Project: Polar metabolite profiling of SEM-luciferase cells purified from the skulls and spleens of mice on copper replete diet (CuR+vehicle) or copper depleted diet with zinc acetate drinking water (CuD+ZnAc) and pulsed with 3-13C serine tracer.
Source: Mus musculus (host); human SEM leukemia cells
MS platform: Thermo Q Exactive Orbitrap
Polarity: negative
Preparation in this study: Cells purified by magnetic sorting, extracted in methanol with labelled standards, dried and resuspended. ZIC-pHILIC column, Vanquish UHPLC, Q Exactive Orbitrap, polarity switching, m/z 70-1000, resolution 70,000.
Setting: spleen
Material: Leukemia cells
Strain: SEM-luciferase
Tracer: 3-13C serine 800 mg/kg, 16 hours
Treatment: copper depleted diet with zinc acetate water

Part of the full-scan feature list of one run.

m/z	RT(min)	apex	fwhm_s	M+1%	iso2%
216.015	9.09	5.9e5	30	-	-
525.011	9.09	5.1e5	9	-	-
173.046	9.09	4.2e5	6	-	-
319.031	9.09	3.9e5	16	-	-
189.052	9.09	3.1e5	24	-	-
181.992	9.09	2.8e5	8	-	-
192.989	9.11	9.1e5	13	-	-
213.002	9.11	9.1e5	30	-	-
297.883	9.11	7.7e5	25	-	-
467.086	9.11	4.8e5	11	-	-
181.015	9.11	4.5e5	31	-	-
153.020	9.11	3.9e5	33	-	-
511.076	9.11	3.9e5	22	-	-
407.084	9.11	3.7e5	11	-	-
231.956	9.11	3.6e5	13	-	-
196.062	9.11	3.2e5	9	-	-
84.009	9.11	2.8e5	21	-	-
345.045	9.11	2.6e5	11	-	-
183.030	9.11	2.5e5	5	-	-
393.049	9.13	3.1e6	44	-	-
127.999	9.13	1.4e6	34	-	-
357.997	9.13	8.1e5	11	-	-
175.039	9.13	7.5e5	7	-	-
385.017	9.13	6.7e5	13	-	-
178.993	9.13	5.7e5	34	-	-
229.012	9.13	5.0e5	13	-	-
144.031	9.13	4.3e5	62	-	-
407.045	9.13	2.8e5	14	-	-
374.055	9.13	2.8e5	11	-	-
248.078	9.15	5.2e5	17	-	-
374.980	9.15	3.7e5	7	-	-
323.016	9.15	3.2e5	9	-	-
258.985	9.17	1.3e6	76	-	-
156.031	9.17	4.9e5	23	-	-
423.079	9.17	4.8e5	28	-	-
219.015	9.17	3.3e5	6	-	-
128.010	9.17	2.7e5	9	-	-
175.019	9.18	2.0e6	9	-	-
487.101	9.18	1.7e6	14	20	-
127.999	9.18	1.4e6	21	-	-
76.970	9.18	1.0e6	189	-	-
348.002	9.18	9.2e5	14	-	-
285.026	9.18	3.1e5	18	-	-
95.014	9.18	2.0e5	13	-	-
381.045	9.20	1.7e6	21	-	-
186.953	9.20	1.0e6	20	-	-
111.020	9.20	7.9e5	29	-	-
259.023	9.20	5.1e5	15	-	-
218.031	9.22	3.0e6	47	-	-
297.154	9.22	2.1e6	13	-	-
191.011	9.22	1.1e6	9	-	-
340.204	9.22	9.6e5	33	-	-
327.181	9.22	4.3e5	14	-	-
269.213	9.22	4.3e5	33	-	-
173.497	9.22	3.6e5	10	-	-
94.030	9.22	2.8e5	8	-	-
143.108	9.22	2.5e5	10	-	-
265.057	9.24	2.0e6	17	-	-
147.024	9.24	8.5e5	11	-	-
499.062	9.24	7.9e5	13	-	-
242.177	9.24	7.6e5	159	-	-
256.237	9.24	7.2e5	25	-	-
418.045	9.24	6.3e5	13	-	-
436.055	9.24	3.5e5	11	-	-
351.980	9.24	3.3e5	9	-	-
232.946	9.24	3.3e5	10	-	-
112.041	9.24	3.2e5	16	-	-
173.046	9.24	3.0e5	13	-	-
153.031	9.24	2.8e5	13	-	-
219.051	9.26	6.4e5	25	-	-
137.941	9.26	4.7e5	34	-	-
392.097	9.26	4.1e5	8	-	-
164.057	9.28	1.8e6	26	-	-
175.034	9.28	1.4e6	21	-	-
374.087	9.28	7.3e5	33	-	-
679.132	9.28	4.5e5	11	-	-
311.063	9.28	4.2e5	17	-	-
280.024	9.28	3.2e5	13	-	-
429.031	9.28	3.1e5	11	-	-
381.033	9.28	2.5e5	14	-	-
515.057	9.30	2.6e6	11	16	-
275.041	9.30	1.1e6	39	-	-
135.051	9.30	5.2e5	20	-	-
539.070	9.30	3.7e5	9	-	-
200.021	9.30	3.5e5	14	-	-
412.052	9.30	3.1e5	14	-	-
279.940	9.32	2.0e6	17	-	-
119.035	9.32	1.9e6	36	-	-
533.067	9.32	1.1e6	13	-	-
166.044	9.32	1.0e6	25	-	-
129.014	9.32	8.9e5	9	-	-
208.047	9.32	6.0e5	22	-	-
126.986	9.32	4.4e5	30	-	-
750.063	9.32	3.6e5	9	-	-
147.078	9.32	3.6e5	21	-	-
191.091	9.32	3.4e5	25	-	-
115.040	9.32	3.1e5	31	-	-
583.026	9.32	2.2e5	15	-	-
131.024	9.34	1.5e6	24	-	-
217.017	9.34	1.3e6	21	-	-
447.992	9.34	1.3e6	16	40	-
586.994	9.34	9.9e5	20	-	-
183.007	9.34	6.3e5	28	-	-
312.938	9.34	4.6e5	13	-	-
596.030	9.34	4.3e5	11	-	-
364.058	9.34	4.2e5	8	-	-
91.717	9.34	3.5e5	29	-	-
129.058	9.34	3.2e5	13	-	-
254.035	9.34	2.3e5	11	-	-
405.030	9.36	1.8e6	22	-	-
466.003	9.36	1.6e6	20	28	-
258.039	9.36	1.1e6	13	-	-
361.040	9.36	9.7e5	20	-	-
210.029	9.36	7.4e5	11	-	-
853.057	9.36	7.0e5	10	52	-
658.032	9.36	6.0e5	15	-	-
301.019	9.36	5.5e5	11	-	-
335.044	9.36	4.2e5	30	-	-
293.013	9.36	2.9e5	17	-	-
71.014	9.38	3.6e6	26	-	-
152.981	9.38	2.9e6	26	-	-
290.968	9.38	1.8e6	15	-	-
130.999	9.38	1.8e6	26	-	-
278.948	9.38	1.7e6	20	31	-
88.012	9.38	1.6e6	23	-	-
190.036	9.38	1.5e6	40	-	-
628.060	9.38	1.2e6	11	-	-
448.006	9.38	1.1e6	14	-	-
251.018	9.38	7.6e5	20	-	-
566.115	9.38	6.5e5	18	-	-
207.051	9.38	6.5e5	46	-	-
617.033	9.38	5.9e5	6	-	-
337.042	9.38	5.7e5	36	-	-
502.981	9.38	5.3e5	15	-	-
377.017	9.38	5.2e5	20	-	-
362.043	9.38	4.6e5	22	-	-
96.960	9.38	4.4e5	29	-	-
517.212	9.38	3.7e5	7	-	-
337.332	9.38	3.0e5	6	-	-
131.026	9.38	2.9e5	7	-	-
181.992	9.38	2.6e5	10	-	-
144.002	9.38	2.4e5	8	-	-
333.028	9.38	2.2e5	9	-	-
395.029	9.38	2.2e5	13	-	-
443.015	9.39	1.6e6	15	21	-
343.029	9.39	1.5e6	18	19	-
441.051	9.39	1.3e6	16	-	-
365.054	9.39	1.2e6	17	-	-
73.030	9.39	1.1e6	32	-	-
299.039	9.39	8.5e5	16	-	-
640.022	9.39	8.4e5	16	56	-
601.071	9.39	5.3e5	14	-	-
583.062	9.39	4.5e5	11	-	-
406.994	9.39	4.5e5	20	-	-
541.086	9.39	4.4e5	10	-	-
283.008	9.39	3.7e5	15	-	-
223.492	9.39	3.6e5	8	-	-
216.020	9.39	3.5e5	8	-	-
214.985	9.39	3.2e5	53	-	-
91.717	9.39	3.0e5	74	-	-
361.019	9.41	2.3e6	11	-	-
422.076	9.41	7.2e5	13	-	-
563.071	9.41	6.6e5	22	-	-
538.084	9.41	6.6e5	10	-	-
599.021	9.41	6.5e5	13	-	-
379.030	9.41	6.4e5	11	-	-
167.989	9.41	4.3e5	48	-	-
87.011	9.41	3.9e5	9	-	-
101.036	9.41	2.4e5	17	-	-
185.004	9.41	2.4e5	7	-	-
423.041	9.43	2.6e6	18	-	-
193.024	9.43	2.5e6	28	-	-
283.265	9.43	2.2e6	106	-	-
273.039	9.43	1.3e6	15	-	-
147.036	9.43	1.2e6	24	-	-
191.029	9.43	1.1e6	22	-	-
129.025	9.43	9.4e5	26	-	-
820.088	9.43	7.8e5	10	-	-
609.085	9.43	6.6e5	14	-	-
265.148	9.43	6.0e5	16	-	-
378.086	9.43	5.0e5	7	-	-
487.022	9.43	4.5e5	10	-	-
129.026	9.43	4.2e5	14	-	-
503.196	9.43	4.0e5	11	-	-
439.014	9.43	3.8e5	11	-	-
346.025	9.43	3.7e5	7	-	-
294.994	9.43	3.2e5	10	-	-
129.059	9.43	3.0e5	13	-	-
313.165	9.43	3.0e5	53	-	-
559.098	9.43	2.8e5	9	-	-
613.144	9.45	2.2e6	13	-	-
147.035	9.45	9.1e5	26	-	-
168.991	9.45	8.8e5	15	-	-
494.048	9.45	6.4e5	14	-	-
584.125	9.45	5.1e5	21	-	-
263.018	9.45	3.9e5	14	-	-
124.041	9.45	3.8e5	51	-	-
319.049	9.45	3.4e5	18	-	-
556.095	9.45	3.0e5	9	-	-
147.019	9.45	2.6e5	20	-	-
465.066	9.47	5.3e5	11	-	-
253.051	9.47	4.6e5	11	-	-
227.202	9.47	3.9e5	107	-	-
130.015	9.47	3.5e5	39	-	-
226.182	9.47	3.3e5	66	-	-
84.017	9.47	3.0e5	15	-	-
224.057	9.47	2.8e5	55	-	-
156.996	9.47	2.3e5	8	-	-
129.024	9.49	1.0e6	23	-	-
191.028	9.49	7.8e5	26	-	-
481.542	9.49	6.2e5	17	-	-
366.069	9.49	4.7e5	41	-	-
249.026	9.49	3.5e5	31	-	-
382.064	9.49	3.1e5	9	-	-
82.030	9.49	2.7e5	22	-	-
191.012	9.51	7.8e5	11	-	-
614.146	9.51	5.5e5	13	-	-
322.046	9.51	4.4e5	16	-	-
135.045	9.51	3.6e5	10	-	-
200.021	9.51	2.7e5	47	-	-
184.062	9.51	2.2e5	10	-	-
201.004	9.53	1.8e6	24	-	-
381.544	9.53	1.4e6	15	40	-
769.081	9.53	3.7e5	8	-	-
306.067	9.53	2.7e5	8	-	-
196.062	9.53	2.6e5	28	-	-
274.010	9.55	9.3e5	8	-	-
561.051	9.55	4.5e5	13	-	-
231.051	9.55	4.2e5	17	-	-
84.009	9.55	3.7e5	46	-	-
461.075	9.55	3.4e5	24	-	-
171.030	9.55	3.4e5	53	-	-
515.106	9.55	2.8e5	10	-	-
954.127	9.55	2.6e5	7	-	-
229.083	9.55	2.4e5	11	-	-
183.030	9.55	2.3e5	7	-	-
354.011	9.55	2.2e5	9	-	-
139.023	9.55	2.1e5	25	-	-
243.028	9.57	2.7e6	10	-	-
354.022	9.57	1.4e6	15	-	-
310.032	9.57	6.5e5	14	-	-
435.056	9.57	5.8e5	6	-	-
320.063	9.57	5.1e5	18	-	-
454.573	9.57	5.1e5	11	-	-
495.041	9.57	5.0e5	9	-	-
589.012	9.57	4.7e5	15	-	-
774.074	9.57	3.7e5	6	-	-
451.052	9.57	2.7e5	7	-	-
237.125	9.57	2.2e5	11	-	-
557.080	9.59	1.8e6	10	26	-
481.041	9.59	1.4e6	14	26	-
292.021	9.59	1.4e6	14	-	-
523.074	9.59	1.3e6	16	23	-
332.040	9.59	1.2e6	15	-	-
140.006	9.59	1.1e6	6	-	-
350.050	9.59	1.0e6	13	-	-
323.079	9.59	9.8e5	17	-	-
270.039	9.59	9.8e5	11	-	-
193.036	9.59	8.4e5	48	-	-
239.035	9.59	4.6e5	10	-	-
372.032	9.59	3.3e5	13	-	-
225.041	9.59	3.1e5	80	-	-
154.994	9.59	2.8e5	17	-	-
405.069	9.59	2.6e5	15	-	-
195.030	9.59	2.3e5	13	-	-
444.033	9.61	1.3e6	13	-	-
275.125	9.61	9.1e5	10	-	-
695.092	9.61	8.2e5	10	-	-
316.045	9.61	7.6e5	16	-	-
377.536	9.61	6.1e5	11	-	-
288.050	9.61	5.2e5	11	-	-
140.003	9.61	4.0e5	10	-	-
440.999	9.61	3.6e5	10	-	-
411.060	9.61	3.1e5	8	-	-
175.989	9.61	2.6e5	15	-	-
629.080	9.61	2.4e5	9	-	-
153.031	9.61	2.1e5	26	-	-
282.028	9.61	2.1e5	9	-	-
267.074	9.62	2.5e6	13	14	-
161.010	9.62	1.2e6	85	-	-
314.029	9.62	7.5e5	15	-	-
755.077	9.62	7.1e5	14	-	-
510.042	9.62	5.9e5	11	-	-
770.102	9.62	5.5e5	8	-	-
911.120	9.62	4.4e5	7	-	-
651.062	9.62	4.4e5	6	-	-
223.025	9.62	4.3e5	22	-	-
251.041	9.62	3.1e5	22	-	-
179.992	9.62	2.8e5	22	-	-
197.912	9.62	2.6e5	43	-	-
219.979	9.64	2.4e6	22	-	-
161.994	9.64	1.6e6	17	-	-
422.051	9.64	1.2e6	9	-	-
202.073	9.64	7.0e5	28	-	-
141.009	9.64	6.4e5	15	-	-
116.035	9.64	5.7e5	23	-	-
704.093	9.64	4.9e5	11	-	-
845.113	9.64	3.9e5	7	-	-
112.041	9.64	2.6e5	31	-	-
555.064	9.66	1.8e6	11	20	-
377.035	9.66	1.1e6	15	-	-
369.023	9.66	7.7e5	14	-	-
217.990	9.66	7.1e5	16	-	-
338.027	9.66	5.3e5	17	-	-
417.054	9.66	3.2e5	16	-	-
180.005	9.66	3.1e5	18	-	-
464.098	9.66	2.9e5	11	-	-
166.051	9.66	2.2e5	14	-	-
184.025	9.66	2.2e5	9	-	-
100.041	9.68	1.6e6	43	-	-
154.981	9.68	7.7e5	15	-	-
370.017	9.68	6.1e5	13	-	-
200.974	9.68	3.6e5	13	-	-
630.075	9.68	3.5e5	8	-	-
365.010	9.68	2.5e5	15	-	-
459.907	9.68	2.3e5	8	-	-
228.997	9.70	1.4e6	14	-	-
399.043	9.70	1.1e6	16	-	-
140.036	9.70	6.4e5	44	-	-
149.028	9.70	5.7e5	11	-	-
223.994	9.70	2.7e5	12	-	-
333.019	9.70	2.2e5	15	-	-
319.032	9.70	1.9e5	16	-	-
291.036	9.70	1.8e5	9	-	-
415.038	9.72	1.5e6	12	-	-
381.982	9.72	5.8e5	30	-	-
126.020	9.72	5.7e5	74	-	-
140.020	9.72	4.5e5	17	-	-
106.023	9.72	4.4e5	17	-	-
153.991	9.72	4.2e5	21	-	-
197.972	9.72	3.9e5	38	-	-
198.004	9.72	3.7e5	53	-	-
318.988	9.72	3.6e5	16	-	-
185.969	9.72	2.7e5	17	-	-
172.958	9.74	3.9e5	26	-	-
161.036	9.74	3.2e5	45	-	-
352.973	9.74	2.8e5	35	-	-
231.028	9.74	2.8e5	13	-	-
661.048	9.74	2.7e5	7	-	-
156.013	9.74	2.4e5	14	-	-
241.961	9.76	3.0e5	21	-	-
115.077	9.76	2.3e5	14	-	-
104.035	9.76	1.8e5	7	-	-
379.009	9.78	5.7e5	10	-	-
201.052	9.78	2.6e5	14	-	-
182.994	9.78	2.6e5	14	-	-
241.036	9.78	2.4e5	24	-	-
124.023	9.78	2.1e5	13	-	-
184.062	9.78	1.7e5	7	-	-
101.036	9.78	1.6e5	7	-	-
259.971	9.80	2.9e6	15	-	-
445.018	9.80	2.3e6	10	15	-
400.991	9.80	6.4e5	12	-	-
351.094	9.80	3.9e5	64	-	-
135.045	9.80	3.4e5	12	-	-
618.007	9.80	3.2e5	5	-	-
337.332	9.80	2.5e5	66	-	-
378.037	9.80	2.4e5	28	-	-
116.072	9.80	2.3e5	17	-	-
211.025	9.80	2.2e5	9	-	-
175.062	9.80	1.9e5	7	-	-
118.023	9.80	1.8e5	13	-	-
133.014	9.82	3.1e6	12	-	-
304.992	9.82	5.8e5	12	-	-
132.947	9.82	5.4e5	17	-	-
602.988	9.82	4.6e5	22	-	-
326.974	9.82	4.0e5	14	-	-
476.986	9.82	2.7e5	7	-	-
366.972	9.82	2.5e5	21	-	-
201.041	9.82	2.4e5	26	-	-
275.945	9.82	2.2e5	8	-	-
229.012	9.84	1.2e6	20	-	-
294.084	9.84	4.9e5	40	-	-
310.979	9.84	3.3e5	14	-	-
265.148	9.84	2.7e5	20	-	-
379.967	9.84	2.6e5	26	-	-
202.036	9.84	2.6e5	9	-	-
291.009	9.84	2.2e5	42	-	-
422.027	9.85	2.0e6	14	-	-
424.043	9.85	1.7e6	13	-	-
288.997	9.85	1.5e6	15	-	-
357.949	9.85	1.1e6	15	-	-
335.966	9.85	9.9e5	10	-	-
198.918	9.85	9.9e5	15	-	-
379.034	9.85	9.2e5	18	-	-
175.017	9.85	6.5e5	40	-	-
307.008	9.85	5.5e5	17	-	-
433.944	9.85	4.6e5	12	-	-
136.950	9.85	3.1e5	33	-	-
421.041	9.85	3.1e5	13	-	-
143.035	9.85	2.6e5	13	-	-
498.968	9.85	2.4e5	9	-	-
101.061	9.85	2.0e5	9	-	-
216.929	9.87	2.5e6	21	-	-
578.962	9.87	9.6e5	24	-	-
197.997	9.87	9.3e5	31	-	-
118.952	9.87	8.9e5	28	-	-
280.036	9.87	4.6e5	23	-	-
574.964	9.87	3.4e5	6	-	-
135.971	9.87	3.1e5	31	-	-
